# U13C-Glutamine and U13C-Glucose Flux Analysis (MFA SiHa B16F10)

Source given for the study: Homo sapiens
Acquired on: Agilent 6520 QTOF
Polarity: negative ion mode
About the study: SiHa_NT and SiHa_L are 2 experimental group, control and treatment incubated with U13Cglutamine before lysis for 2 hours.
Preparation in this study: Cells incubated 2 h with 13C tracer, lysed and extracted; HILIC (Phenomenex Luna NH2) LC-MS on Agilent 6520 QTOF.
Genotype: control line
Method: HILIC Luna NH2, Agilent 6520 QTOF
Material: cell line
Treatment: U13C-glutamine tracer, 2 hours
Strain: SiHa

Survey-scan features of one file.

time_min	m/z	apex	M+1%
24.82	176.927	2.2e3	-
24.82	276.881	1.5e3	-
24.82	308.077	1.3e3	-
24.83	275.106	1.4e3	-
24.83	726.786	9.7e2	-
24.83	623.820	9.3e2	-
24.85	254.904	2.0e3	-
24.85	550.772	1.3e3	-
24.85	559.809	1.2e3	-
24.87	254.953	1.2e3	-
24.87	865.738	9.0e2	-
24.88	150.939	1.5e3	-
24.92	254.907	2.2e3	-
24.92	285.047	1.8e3	-
24.92	285.098	1.1e3	-
24.93	759.768	1.4e3	-
24.93	295.889	1.3e3	-
24.93	433.292	1.2e3	-
24.93	659.789	1.0e3	-
24.93	348.856	9.4e2	-
24.95	356.995	1.6e3	-
24.95	561.811	1.0e3	-
24.95	252.920	9.0e2	-
24.97	233.043	1.5e3	-
24.97	330.847	9.7e2	-
24.97	350.912	8.9e2	-
24.98	314.884	1.4e3	-
24.98	762.766	1.1e3	47
25.00	700.796	1.6e3	-
25.00	176.978	9.9e2	-
25.02	177.036	1.1e3	-
25.02	175.955	9.8e2	-
25.02	330.897	9.2e2	-
25.03	516.809	1.5e3	-
25.05	637.786	2.2e3	-
25.05	270.932	1.1e3	-
25.07	379.908	1.5e3	-
25.07	208.071	1.4e3	-
25.08	449.291	1.0e3	-
25.10	195.910	2.4e3	-
25.10	492.800	1.7e3	-
25.10	275.881	1.6e3	-
25.12	400.862	1.6e3	-
25.12	597.815	1.3e3	-
25.12	812.747	1.0e3	-
25.13	459.831	1.3e3	-
25.15	314.880	1.5e3	-
25.15	340.896	1.2e3	-
25.15	736.768	1.1e3	-
25.15	198.955	1.0e3	-
25.17	141.016	1.6e3	-
25.17	350.913	9.2e2	-
25.17	544.842	9.0e2	-
25.18	613.786	1.5e3	-
25.18	516.817	1.4e3	-
25.20	150.936	1.1e3	-
25.20	295.886	1.1e3	-
25.22	332.881	1.3e3	-
25.22	356.850	9.1e2	-
25.23	176.895	2.3e3	-
25.23	176.924	2.1e3	-
25.23	285.094	1.0e3	-
25.25	317.889	1.5e3	-
25.25	330.902	1.2e3	-
25.25	786.757	1.0e3	-
25.27	233.045	1.4e3	-
25.27	417.872	9.6e2	-
25.28	761.766	1.5e3	-
25.28	177.039	1.3e3	-
25.30	275.879	1.5e3	-
25.30	581.812	1.3e3	-
25.30	276.928	1.1e3	-
25.30	362.897	1.0e3	-
25.32	350.859	1.9e3	-
25.32	193.054	1.2e3	-
25.33	399.863	3.0e3	-
25.35	150.940	1.1e3	-
25.37	270.933	1.1e3	-
25.38	514.946	1.2e3	-
25.38	285.098	1.0e3	-
25.40	683.789	1.4e3	-
25.42	551.814	1.8e3	-
25.42	157.124	1.2e3	-
25.43	212.917	1.2e3	-
25.43	982.994	1.2e3	-
25.43	348.859	1.0e3	-
25.43	176.978	1.0e3	-
25.45	459.828	1.3e3	-
25.45	340.890	1.2e3	-
25.45	452.823	9.2e2	-
25.47	233.041	1.4e3	-
25.47	317.893	1.3e3	-
25.47	538.804	1.0e3	-
25.48	214.914	3.1e3	-
25.48	195.910	2.0e3	-
25.48	597.818	1.4e3	-
25.48	208.933	9.2e2	-
25.50	254.955	1.1e3	-
25.50	698.756	9.5e2	-
25.52	320.888	1.1e3	-
25.52	330.848	9.6e2	-
25.52	544.847	9.1e2	-
25.55	442.870	2.2e3	-
25.55	716.759	1.3e3	-
25.55	330.902	1.2e3	-
25.55	654.755	9.1e2	-
25.57	308.076	9.7e2	-
25.58	195.906	2.0e3	-
25.58	264.008	1.5e3	-
25.60	174.056	1.5e3	-
25.60	837.745	9.1e2	-
25.62	175.957	1.0e3	-
25.62	332.886	1.0e3	-
25.63	516.810	1.7e3	-
25.63	307.081	1.4e3	-
25.63	735.769	1.3e3	-
25.63	804.766	9.4e2	-
25.65	595.791	2.1e3	-
25.65	381.904	1.1e3	-
25.65	839.744	9.6e2	84
25.65	285.096	8.9e2	-
25.67	332.879	1.1e3	-
25.67	150.939	1.0e3	-
25.68	581.817	1.2e3	-
25.70	208.935	1.1e3	-
25.70	146.028	9.4e2	-
25.72	176.894	1.8e3	-
25.72	312.985	1.6e3	-
25.72	581.813	1.3e3	-
25.72	699.792	1.1e3	-
25.73	317.889	1.3e3	-
25.75	597.817	1.3e3	-
25.77	270.935	1.0e3	-
25.78	233.041	1.5e3	-
25.78	544.844	9.2e2	-
25.80	374.855	1.3e3	-
25.80	295.890	1.2e3	-
25.80	285.093	1.1e3	-
25.80	674.783	9.7e2	-
25.80	350.913	9.6e2	-
25.82	317.893	1.2e3	-
25.82	276.928	1.1e3	-
25.83	478.838	1.7e3	-
25.83	392.847	9.6e2	-
25.85	195.030	1.4e3	-
25.85	672.758	1.2e3	-
25.85	726.781	9.4e2	56
25.87	434.970	1.4e3	-
25.87	193.055	1.0e3	-
25.88	350.860	1.7e3	31
25.88	839.743	9.0e2	-
25.90	449.288	1.1e3	-
25.92	176.974	9.1e2	-
25.93	295.887	1.2e3	-
25.93	196.993	1.0e3	-
25.93	561.808	9.9e2	-
25.97	432.833	2.1e3	-
25.98	553.818	2.4e3	-
25.98	864.737	1.1e3	-
26.00	332.879	1.0e3	-
26.00	296.883	9.0e2	-
26.03	196.906	3.0e3	-
26.03	516.808	1.7e3	-
26.03	701.800	8.9e2	-
26.05	150.938	1.5e3	-
26.05	176.979	1.2e3	-
26.07	612.785	2.7e3	-
26.07	195.907	2.1e3	-
26.07	317.888	1.0e3	-
26.08	254.906	2.4e3	-
26.08	177.039	1.3e3	-
26.08	593.779	1.2e3	-
26.08	193.055	9.6e2	-
26.08	621.828	9.2e2	-
26.12	630.794	1.7e3	-
26.12	216.913	9.0e2	-
26.13	340.896	1.4e3	-
26.13	698.763	9.6e2	-
26.13	562.820	9.2e2	-
26.15	176.923	2.2e3	-
26.15	374.859	1.4e3	-
26.15	195.033	1.4e3	-
26.17	270.882	2.6e3	-
26.17	726.786	1.0e3	-
26.18	812.748	1.1e3	-
26.20	595.790	2.1e3	-
26.20	514.945	1.1e3	-
26.20	475.034	1.0e3	-
26.20	146.031	9.6e2	-
26.22	550.769	1.8e3	-
26.22	672.753	1.4e3	-
26.22	614.784	1.4e3	-
26.22	270.931	1.1e3	-
26.22	255.231	9.8e2	-
26.23	554.817	2.3e3	-
26.23	708.774	1.1e3	-
26.23	265.003	1.0e3	-
26.25	516.810	1.5e3	-
26.25	273.883	1.4e3	-
26.25	276.930	1.2e3	-
26.27	537.806	1.8e3	-
26.27	374.853	1.4e3	26
26.27	254.955	1.1e3	-
26.27	762.764	1.1e3	-
26.28	308.078	1.0e3	-
26.30	596.812	2.8e3	-
26.30	233.045	1.5e3	-
26.30	285.099	1.2e3	-
26.30	212.919	9.7e2	-
26.32	598.815	1.1e3	-
26.33	195.031	1.4e3	-
26.33	286.912	1.2e3	-
26.33	623.820	8.9e2	-
26.35	176.895	2.0e3	-
26.35	330.996	1.1e3	-
26.35	742.757	8.9e2	-
26.37	374.860	1.4e3	-
26.37	516.818	1.3e3	-
26.37	168.963	1.2e3	-
26.37	582.813	9.2e2	-
26.37	508.815	9.0e2	-
26.38	657.792	2.5e3	-
26.38	320.886	1.4e3	-
26.38	417.870	1.0e3	-
26.38	460.826	9.1e2	-
26.40	293.044	8.9e2	-
26.42	350.863	2.0e3	-
26.42	198.954	1.0e3	-
26.43	270.883	2.6e3	-
26.43	134.972	1.5e3	-
26.43	350.912	1.1e3	-
26.43	611.791	8.9e2	-
26.45	264.007	1.5e3	-
26.47	307.081	1.4e3	-
26.47	690.762	1.1e3	49
26.48	192.070	1.1e3	-
26.48	254.951	1.1e3	-
26.48	376.855	8.9e2	-
26.50	639.783	2.3e3	-
26.50	177.040	1.4e3	-
26.50	340.894	1.2e3	-
26.50	514.946	1.2e3	-
26.52	116.929	1.9e3	-
26.52	253.022	1.9e3	-
26.52	332.884	1.3e3	-
26.52	330.900	1.2e3	-
26.53	275.881	1.7e3	-
26.53	654.756	9.2e2	-
26.55	538.803	1.1e3	-
26.55	296.881	8.9e2	-
26.57	374.854	1.4e3	-
26.57	157.122	1.0e3	-
26.58	1033.986	2.9e3	-
26.58	141.015	2.4e3	-
26.58	307.077	1.1e3	-
26.60	432.833	1.8e3	-
26.62	699.791	1.3e3	-
26.62	674.789	1.3e3	-
26.62	561.809	9.1e2	-
26.62	270.934	8.9e2	-
26.63	640.782	1.7e3	-
26.63	516.819	1.2e3	-
26.65	381.906	1.0e3	-
26.67	275.883	1.7e3	-
26.67	317.892	1.5e3	-
26.67	295.889	1.5e3	-
26.67	379.909	1.5e3	-
26.67	733.768	1.1e3	-
26.67	432.257	9.5e2	-
26.68	176.926	2.1e3	-
26.68	630.792	1.6e3	56
26.68	701.795	1.1e3	-
26.68	286.910	1.0e3	-
26.68	561.818	1.0e3	-
26.70	417.875	9.0e2	-
26.72	339.897	2.6e3	-
26.72	276.930	1.1e3	-
26.73	264.007	1.9e3	-
26.73	275.880	1.8e3	-
26.73	356.995	1.7e3	-
26.73	216.915	9.1e2	-
26.73	330.847	9.1e2	-
26.75	260.920	2.0e3	-
26.75	598.824	9.2e2	-
26.77	259.921	3.2e3	-
26.77	353.858	3.1e3	-
26.77	436.971	2.3e3	-
26.77	270.881	2.0e3	-
26.78	195.911	2.3e3	-
26.78	276.880	1.7e3	-
26.80	492.803	1.2e3	-
26.80	175.956	1.1e3	-
26.80	334.146	1.0e3	-
26.82	137.937	2.7e3	-
26.82	195.907	2.4e3	-
26.82	431.834	2.1e3	-
26.82	275.883	1.7e3	-
26.82	350.861	1.3e3	-
26.82	319.890	1.3e3	-
26.82	614.779	1.2e3	-
26.83	253.020	2.0e3	-
26.83	265.005	1.2e3	-
26.85	176.896	2.3e3	-
26.87	196.906	3.2e3	-
26.87	592.319	1.1e3	-
26.87	434.975	1.1e3	-
26.88	354.856	3.1e3	-
26.88	248.972	9.4e2	-
26.90	502.310	9.2e2	-
26.92	433.290	2.4e3	-
26.92	276.881	1.3e3	-
26.92	390.965	1.2e3	-
26.92	288.912	1.1e3	-
26.92	519.315	9.0e2	-
26.92	622.341	8.9e2	-
26.93	617.348	1.2e3	56
26.93	146.031	1.2e3	-
26.93	592.329	1.0e3	-
26.95	699.389	1.1e3	-
26.95	609.352	9.5e2	-
26.97	418.243	1.0e3	-
26.98	491.298	1.1e3	-
27.00	168.964	1.1e3	-
27.00	134.974	9.6e2	-
27.00	608.347	9.2e2	-
27.02	474.280	1.0e3	-
27.02	656.346	9.2e2	-
27.03	354.857	1.6e3	-
27.03	177.040	1.6e3	-
27.03	434.289	1.4e3	-
27.03	477.283	1.0e3	-
27.03	621.353	9.4e2	-
27.03	682.359	9.3e2	-
27.05	268.154	1.8e3	-
27.05	685.365	1.2e3	-
27.05	783.427	1.2e3	-
27.05	717.391	9.9e2	-
27.05	329.232	9.9e2	-
27.07	659.358	1.3e3	-
27.07	157.124	1.3e3	-
27.07	626.341	1.1e3	-
27.07	637.360	1.0e3	-
27.07	390.963	1.0e3	-
27.08	312.986	3.1e3	-
27.08	345.013	1.5e3	-
27.08	390.250	1.5e3	-
27.08	651.362	1.2e3	56
27.08	623.366	1.2e3	-
27.08	448.263	1.2e3	-
27.08	644.360	1.2e3	-
27.08	657.351	1.1e3	-
27.08	120.038	9.5e2	-
27.08	509.312	9.1e2	-
27.10	268.157	1.7e3	-
27.10	686.362	1.1e3	-
27.10	460.299	1.1e3	-
27.12	645.354	1.3e3	-
27.12	649.355	1.1e3	-
27.12	574.318	1.1e3	-
27.12	272.186	1.1e3	-
27.12	682.370	9.0e2	-
27.13	253.021	2.8e3	-
27.13	601.320	1.1e3	-
27.13	635.361	1.0e3	-
27.13	675.371	1.0e3	-
27.13	431.837	9.7e2	-
27.13	661.362	9.3e2	-
27.13	667.373	9.3e2	-
27.13	655.355	9.2e2	-
27.13	494.286	8.9e2	-
27.15	432.264	2.5e3	-
27.15	137.937	2.1e3	-
27.15	445.284	1.2e3	-
27.15	685.373	1.2e3	68
27.15	819.428	9.9e2	-
27.15	727.385	9.8e2	-
27.15	494.294	9.6e2	-
27.17	330.995	2.1e3	-
27.17	248.176	1.0e3	-
27.17	483.298	9.5e2	-
27.18	335.900	1.7e3	-
27.18	609.349	1.5e3	-
27.18	448.272	1.4e3	-
27.18	669.369	1.3e3	-
27.18	735.374	1.2e3	-
27.18	417.266	1.2e3	-
27.18	553.337	1.0e3	-
27.18	171.138	1.0e3	-
27.18	499.300	9.8e2	-
27.20	285.048	2.5e3	-
27.20	459.307	2.5e3	-
27.20	293.178	2.1e3	-
27.20	699.388	2.1e3	-
27.20	176.923	1.5e3	-
27.20	423.273	1.5e3	-
27.20	235.113	1.4e3	-
27.20	701.382	1.3e3	-
27.20	476.303	1.3e3	-
27.20	495.295	1.1e3	-
27.20	642.344	1.1e3	-
